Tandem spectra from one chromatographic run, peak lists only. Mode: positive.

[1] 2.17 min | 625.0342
(622.0291, 1.00) / (623.0313, 0.17) / (540.0061, 0.11) / (477.9900, 0.04)
(558.0165, 0.04) / (475.9924, 0.02) / (393.9708, 0.02)

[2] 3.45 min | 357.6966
(161.0624, 1.00) / (347.1758, 0.91) / (251.0839, 0.83) / (331.1745, 0.79)
(303.1458, 0.75) / (163.0291, 0.71) / (335.1514, 0.60) / (321.1230, 0.56)
(233.0725, 0.55)

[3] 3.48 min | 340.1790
(331.2188, 1.00) / (337.6753, 1.00)

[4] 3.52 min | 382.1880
(382.1877, 1.00) / (89.0590, 0.26) / (305.1519, 0.22) / (251.0830, 0.20)
(349.1838, 0.17)

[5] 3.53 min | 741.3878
(741.3868, 1.00) / (741.2607, 0.03)

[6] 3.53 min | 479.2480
(479.2468, 1.00) / (476.2392, 0.69) / (476.7391, 0.65) / (477.2367, 0.23)
(477.7448, 0.14) / (349.1864, 0.12) / (89.0621, 0.11) / (454.2240, 0.09)
(133.0800, 0.09) / (437.2350, 0.08)

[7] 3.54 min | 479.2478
(476.2349, 1.00) / (479.2468, 0.98) / (476.7393, 0.63) / (477.2395, 0.36)
(454.2241, 0.11) / (349.1804, 0.10) / (89.0590, 0.09) / (261.1294, 0.08)
(251.0821, 0.08) / (477.7382, 0.08)

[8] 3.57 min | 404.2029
(404.2013, 1.00) / (401.6937, 0.17) / (393.2058, 0.14) / (349.1831, 0.13)
(391.1949, 0.13) / (401.1876, 0.13) / (331.1758, 0.11) / (305.1561, 0.10)
(207.0462, 0.08) / (287.1493, 0.07)

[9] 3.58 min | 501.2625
(501.2593, 1.00) / (498.2524, 0.86) / (498.7527, 0.51) / (499.2558, 0.18)
(349.1819, 0.10) / (89.0610, 0.09) / (476.7385, 0.07) / (393.2108, 0.06)
(133.0841, 0.06) / (476.2364, 0.06)

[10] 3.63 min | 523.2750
(523.2712, 1.00) / (520.2631, 0.52) / (520.7670, 0.38) / (521.2644, 0.16)
(133.0855, 0.08) / (349.1816, 0.08) / (89.0608, 0.06) / (521.7662, 0.06)
(498.2488, 0.05) / (498.7556, 0.04)

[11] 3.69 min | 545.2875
(545.2856, 1.00) / (542.2764, 0.48) / (542.7785, 0.28) / (543.2827, 0.14)
(393.2103, 0.07) / (133.0845, 0.06) / (349.1822, 0.06) / (217.1043, 0.05)
(305.1576, 0.04) / (437.2360, 0.03)

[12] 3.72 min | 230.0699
(105.0340, 1.00) / (149.0598, 0.65) / (215.0228, 0.49) / (197.0120, 0.23)
(179.0021, 0.16) / (150.0631, 0.07) / (160.9919, 0.07) / (106.0413, 0.05)
(77.0408, 0.04) / (95.0489, 0.04)

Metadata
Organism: Leptospira
Acquired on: maXis
Study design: Three Leptospira strains were grown in two media, a minimal medium and a medium with vitamin B12, to compare their metabolite profiles. Blanks and standard mixes were run alongside the cultures.
Method: C18 LC-MS/MS positive mode, maXis
Medium: medium with vitamin B12
Strain: Manilae
Dataset: Leptospira-media-test
